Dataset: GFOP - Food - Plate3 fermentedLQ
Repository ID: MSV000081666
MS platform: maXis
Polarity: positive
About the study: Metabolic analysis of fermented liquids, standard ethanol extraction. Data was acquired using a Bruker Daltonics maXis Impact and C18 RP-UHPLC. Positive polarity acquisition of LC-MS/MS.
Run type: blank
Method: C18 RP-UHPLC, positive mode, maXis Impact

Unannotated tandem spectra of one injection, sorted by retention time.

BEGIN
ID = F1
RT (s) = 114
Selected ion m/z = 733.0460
131.002 30.7
149.010 33.0
167.026 12.7
377.017 28.0
602.026 21.8
622.027 97.9
644.012 100.0
645.012 19.4
END

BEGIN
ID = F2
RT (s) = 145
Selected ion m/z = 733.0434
131.005 20.5
149.012 33.8
377.020 37.1
621.879 14.5
622.031 100.0
623.018 15.4
644.011 88.7
645.007 12.0
END

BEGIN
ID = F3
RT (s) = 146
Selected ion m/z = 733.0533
115.036 14.5
131.002 40.7
149.007 20.6
167.025 23.8
377.015 51.0
602.019 15.5
621.975 12.0
622.027 100.0
644.005 96.6
END

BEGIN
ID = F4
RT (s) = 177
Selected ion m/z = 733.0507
131.001 38.8
149.013 62.0
167.022 21.2
377.018 42.1
602.023 26.6
622.027 100.0
623.024 19.1
641.003 19.9
644.008 93.7
645.005 15.1
END

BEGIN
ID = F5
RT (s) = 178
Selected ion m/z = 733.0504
131.001 27.3
149.014 40.3
167.021 13.8
377.019 39.7
386.022 11.8
622.029 100.0
623.032 12.9
644.012 59.6
645.012 9.9
END

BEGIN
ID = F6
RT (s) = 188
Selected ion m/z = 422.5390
131.001 100.0
149.012 93.0
167.021 40.6
297.485 27.0
307.496 30.0
376.516 16.5
END

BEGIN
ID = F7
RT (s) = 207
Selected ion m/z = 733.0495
131.000 33.9
149.011 23.2
167.024 17.9
377.016 70.1
602.012 11.1
622.026 100.0
623.029 16.3
644.009 62.0
645.014 11.3
END

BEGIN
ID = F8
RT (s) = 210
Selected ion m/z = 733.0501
131.002 29.7
149.011 33.7
167.024 19.6
377.016 49.3
622.031 100.0
623.034 15.7
644.009 56.0
END

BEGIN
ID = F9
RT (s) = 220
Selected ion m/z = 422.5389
100.995 13.1
112.993 15.7
131.002 66.8
149.012 100.0
167.023 55.8
393.963 18.6
END

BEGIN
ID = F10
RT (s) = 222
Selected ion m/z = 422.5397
131.003 91.4
149.011 100.0
167.025 27.0
331.953 18.2
END

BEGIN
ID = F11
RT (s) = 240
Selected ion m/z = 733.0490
131.003 8.6
149.012 34.6
167.025 12.6
377.017 17.7
602.025 10.9
622.031 100.0
623.031 10.4
644.013 39.9
END

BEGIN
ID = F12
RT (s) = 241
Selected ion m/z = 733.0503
131.003 25.8
149.010 20.1
167.027 15.9
377.018 43.0
602.019 19.3
622.030 100.0
623.032 17.3
644.008 79.1
END

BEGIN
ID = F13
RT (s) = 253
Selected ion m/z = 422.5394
98.975 18.9
112.989 36.2
131.001 72.8
149.013 100.0
167.023 52.8
393.973 16.0
END

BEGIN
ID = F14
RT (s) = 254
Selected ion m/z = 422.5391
112.990 21.1
131.002 100.0
132.004 15.8
149.011 75.5
167.021 31.9
351.959 14.2
393.974 15.1
END

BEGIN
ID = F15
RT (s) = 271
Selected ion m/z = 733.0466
131.001 31.9
149.012 65.0
167.022 22.3
377.017 44.4
397.023 13.8
622.031 100.0
644.010 99.9
END

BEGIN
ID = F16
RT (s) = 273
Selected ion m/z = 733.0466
131.002 24.8
149.012 35.0
167.025 10.8
377.016 47.8
386.024 12.9
622.034 100.0
623.035 17.8
640.988 9.4
644.012 53.1
END

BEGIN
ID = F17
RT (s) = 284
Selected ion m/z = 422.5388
131.000 49.5
132.007 9.6
149.012 100.0
167.022 20.7
180.993 9.3
289.949 9.3
297.993 12.7
309.951 11.2
331.956 11.0
415.973 9.7
END

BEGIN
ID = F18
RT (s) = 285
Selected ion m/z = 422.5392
112.992 14.9
131.001 79.2
149.011 100.0
167.021 52.6
327.998 12.1
393.966 11.3
413.981 14.7
END

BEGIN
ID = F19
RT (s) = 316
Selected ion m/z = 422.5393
131.002 100.0
149.012 98.3
167.022 45.3
328.000 14.2
393.969 16.1
415.972 21.3
END

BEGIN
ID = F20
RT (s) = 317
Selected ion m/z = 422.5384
98.975 22.7
112.991 22.4
131.002 88.7
134.997 12.2
148.987 12.7
149.012 100.0
167.023 46.8
308.991 11.1
393.964 16.8
415.972 11.6
END

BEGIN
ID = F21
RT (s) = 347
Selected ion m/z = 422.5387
98.974 17.3
131.000 75.3
149.013 100.0
167.024 31.7
298.991 13.1
393.970 16.2
415.964 10.2
END

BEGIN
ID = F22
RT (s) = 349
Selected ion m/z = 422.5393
98.975 14.6
131.002 100.0
149.012 86.4
150.020 11.8
153.004 14.6
167.023 22.3
331.960 10.5
415.973 10.3
END

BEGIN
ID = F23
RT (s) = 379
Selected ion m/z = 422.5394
98.976 26.3
112.992 22.4
131.001 98.6
149.011 100.0
167.023 46.1
END

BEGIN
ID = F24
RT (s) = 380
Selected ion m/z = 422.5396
98.975 16.8
131.001 100.0
149.011 75.5
167.024 37.9
291.934 11.6
413.983 12.1
END

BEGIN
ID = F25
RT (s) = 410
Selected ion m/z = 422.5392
112.992 31.1
131.001 90.3
149.012 100.0
167.024 46.3
393.973 21.1
END

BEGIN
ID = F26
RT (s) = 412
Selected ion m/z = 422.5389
58.964 18.0
112.989 22.7
131.000 100.0
149.012 95.3
167.024 45.9
393.970 23.1
END

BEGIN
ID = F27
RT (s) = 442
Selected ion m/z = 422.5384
112.989 13.8
131.002 100.0
149.011 85.5
150.014 13.5
167.022 67.1
297.982 13.0
353.951 12.6
END

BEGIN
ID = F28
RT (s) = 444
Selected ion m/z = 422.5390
131.001 100.0
149.011 51.6
167.023 46.3
331.957 11.4
END

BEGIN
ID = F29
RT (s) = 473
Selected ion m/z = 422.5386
98.972 32.1
131.004 81.2
149.012 100.0
167.022 80.2
377.019 33.3
END

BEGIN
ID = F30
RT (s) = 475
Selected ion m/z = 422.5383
112.990 18.9
131.001 100.0
149.014 67.1
167.022 48.6
239.146 18.9
294.936 16.6
END

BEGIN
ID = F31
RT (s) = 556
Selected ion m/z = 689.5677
184.068 10.2
439.377 10.3
461.366 6.1
467.404 11.4
468.404 7.0
489.399 5.5
689.568 100.0
END

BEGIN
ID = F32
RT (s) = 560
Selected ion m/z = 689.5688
411.367 5.3
439.383 7.5
467.408 15.7
468.415 5.0
489.388 4.4
689.568 100.0
END

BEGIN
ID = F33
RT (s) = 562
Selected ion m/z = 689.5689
184.073 15.1
433.329 4.6
439.378 16.1
440.373 4.5
467.408 12.3
468.415 6.1
489.394 4.3
689.569 100.0
END

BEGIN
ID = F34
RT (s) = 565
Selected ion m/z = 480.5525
480.490 4.4
480.549 100.0
END

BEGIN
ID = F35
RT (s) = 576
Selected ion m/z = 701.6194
184.073 82.2
185.078 7.6
339.288 8.0
384.326 100.0
385.330 22.4
386.330 6.7
401.354 54.6
402.354 15.8
665.598 31.8
666.601 21.8
698.463 7.6
698.971 11.6
699.471 11.1
699.989 6.6
END

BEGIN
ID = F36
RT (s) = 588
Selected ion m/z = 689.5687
183.178 2.6
184.073 5.1
405.299 2.4
411.347 3.0
439.376 8.5
440.379 2.7
461.355 4.4
467.409 14.6
468.409 5.1
489.394 9.1
496.442 2.5
517.420 3.0
523.471 2.9
689.568 100.0
END

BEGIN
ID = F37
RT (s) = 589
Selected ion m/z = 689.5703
155.144 2.7
183.176 5.2
184.074 7.1
411.351 6.7
433.329 4.2
439.375 7.6
440.372 2.5
461.359 4.1
467.410 13.3
468.421 7.9
489.380 4.7
490.394 3.6
495.440 4.1
689.569 100.0
END

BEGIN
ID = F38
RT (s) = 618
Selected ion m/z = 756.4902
184.073 100.0
337.105 6.7
411.348 4.6
475.293 5.0
689.572 18.5
690.560 3.6
733.492 3.4
734.996 3.6
756.492 70.3
END

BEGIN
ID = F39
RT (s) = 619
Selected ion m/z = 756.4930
87.042 2.0
146.983 3.8
184.074 100.0
185.075 5.4
337.105 3.1
467.414 2.3
495.436 2.6
689.570 8.5
690.576 3.9
733.494 3.4
756.490 42.6
END

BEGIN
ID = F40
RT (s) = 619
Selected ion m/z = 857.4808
195.088 21.2
305.980 2.6
411.336 2.6
433.328 2.3
439.383 3.9
461.359 2.3
467.411 4.0
489.393 4.0
517.425 2.0
689.569 100.0
690.571 36.8
691.577 10.1
END

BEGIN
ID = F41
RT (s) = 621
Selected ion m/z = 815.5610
184.073 29.9
505.333 4.8
629.553 11.5
813.644 4.3
815.560 100.0
END

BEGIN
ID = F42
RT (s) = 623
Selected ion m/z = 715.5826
127.113 5.9
184.072 30.8
383.318 8.7
411.351 11.1
439.373 16.8
467.411 16.4
468.415 9.5
469.420 5.8
495.448 5.4
523.475 7.1
579.535 9.3
712.439 5.8
715.586 100.0
END

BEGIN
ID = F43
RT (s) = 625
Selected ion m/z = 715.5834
155.145 5.2
183.176 11.4
184.074 19.6
339.284 6.8
383.313 8.9
411.347 20.2
412.353 8.0
433.330 7.1
439.379 20.8
467.408 26.5
468.411 12.8
495.436 6.7
523.477 6.6
715.586 100.0
END

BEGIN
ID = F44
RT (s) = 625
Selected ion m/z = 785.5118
118.085 7.5
184.072 70.7
265.258 5.9
417.246 6.5
467.403 6.0
599.504 6.7
603.534 65.8
604.537 17.2
649.416 9.4
715.592 7.5
723.497 8.1
782.563 7.2
783.541 6.4
785.512 100.0
END

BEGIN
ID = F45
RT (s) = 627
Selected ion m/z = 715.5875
109.099 5.3
127.114 5.3
183.174 11.0
184.072 12.8
339.287 5.7
383.317 8.7
411.356 12.9
412.345 6.9
439.376 9.7
467.407 14.7
495.433 8.8
521.462 5.8
523.476 5.3
715.586 100.0
END

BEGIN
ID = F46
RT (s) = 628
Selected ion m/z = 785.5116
118.089 9.5
146.981 10.7
184.072 62.2
185.077 5.3
533.330 6.6
577.528 4.8
591.378 6.7
599.508 6.6
603.534 35.6
604.539 12.8
723.491 8.8
782.576 8.7
783.571 7.4
785.509 100.0
END

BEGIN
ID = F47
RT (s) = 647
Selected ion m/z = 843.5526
87.045 2.9
200.118 3.6
417.245 4.1
475.290 4.2
533.327 6.2
534.339 2.5
591.375 2.3
649.406 2.3
707.460 2.1
765.504 2.2
823.536 2.4
841.694 2.6
843.557 100.0
END

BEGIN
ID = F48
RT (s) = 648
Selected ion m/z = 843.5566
87.043 5.2
411.349 4.4
417.260 5.9
475.300 4.2
591.370 4.3
649.406 5.2
707.467 3.7
715.590 3.7
843.558 100.0
END

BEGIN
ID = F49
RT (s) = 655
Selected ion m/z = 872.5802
87.044 2.9
157.125 3.0
181.070 5.6
200.121 3.1
417.244 4.1
475.299 3.3
533.323 4.8
591.372 5.7
649.410 4.5
715.592 3.1
765.489 3.7
823.542 3.5
850.067 2.9
872.577 100.0
END

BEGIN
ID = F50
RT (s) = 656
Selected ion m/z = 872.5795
87.043 2.6
99.079 1.8
157.125 2.0
181.073 3.1
200.122 4.4
417.248 3.1
475.284 5.1
533.328 4.3
591.369 2.6
649.409 3.3
707.460 4.1
765.494 2.6
870.082 1.8
872.576 100.0
END

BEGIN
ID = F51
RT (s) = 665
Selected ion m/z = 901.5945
87.043 4.5
417.244 4.6
475.274 2.7
533.330 3.7
591.377 2.7
592.382 3.8
649.422 3.0
707.457 4.7
765.501 4.3
823.529 3.4
878.593 2.7
899.108 3.7
899.632 4.1
901.599 100.0
END

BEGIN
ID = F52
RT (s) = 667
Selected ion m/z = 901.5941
87.045 2.6
117.092 2.7
157.125 2.8
200.122 2.5
417.246 2.1
533.329 3.7
591.369 3.3
649.407 2.7
707.457 2.1
708.459 2.3
823.546 2.9
899.132 3.2
899.613 4.9
901.595 100.0
END

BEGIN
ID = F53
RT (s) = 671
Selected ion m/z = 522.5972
270.311 2.2
520.585 5.4
522.597 100.0
END

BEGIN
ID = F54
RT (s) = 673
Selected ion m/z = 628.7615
438.281 5.0
628.759 100.0
END

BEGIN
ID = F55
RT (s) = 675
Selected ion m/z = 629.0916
628.073 19.5
628.407 20.9
628.690 6.5
628.758 100.0
629.090 87.5
629.426 34.5
629.563 10.2
END

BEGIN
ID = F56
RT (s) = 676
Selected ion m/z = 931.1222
81.033 2.7
200.122 3.4
229.143 2.4
359.208 2.2
475.285 6.3
533.333 3.9
534.337 3.1
591.364 2.7
649.417 2.7
707.457 4.0
765.495 3.4
928.148 2.3
928.641 4.4
931.119 100.0
END

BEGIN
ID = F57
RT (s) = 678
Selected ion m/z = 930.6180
99.080 3.8
157.121 2.1
417.246 2.4
475.288 3.1
533.323 2.3
591.367 2.8
649.413 3.6
708.442 2.1
765.492 4.4
823.560 2.8
881.584 2.2
928.150 2.6
928.641 3.0
930.618 100.0
END

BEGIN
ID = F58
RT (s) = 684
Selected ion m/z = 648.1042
337.103 57.6
338.108 6.1
438.279 6.1
648.104 100.0
END

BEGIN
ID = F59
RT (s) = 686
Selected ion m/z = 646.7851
337.108 100.0
END

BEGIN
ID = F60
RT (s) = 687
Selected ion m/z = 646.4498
337.106 100.0
394.241 44.4
447.290 45.3
505.333 47.6
621.420 41.8
END
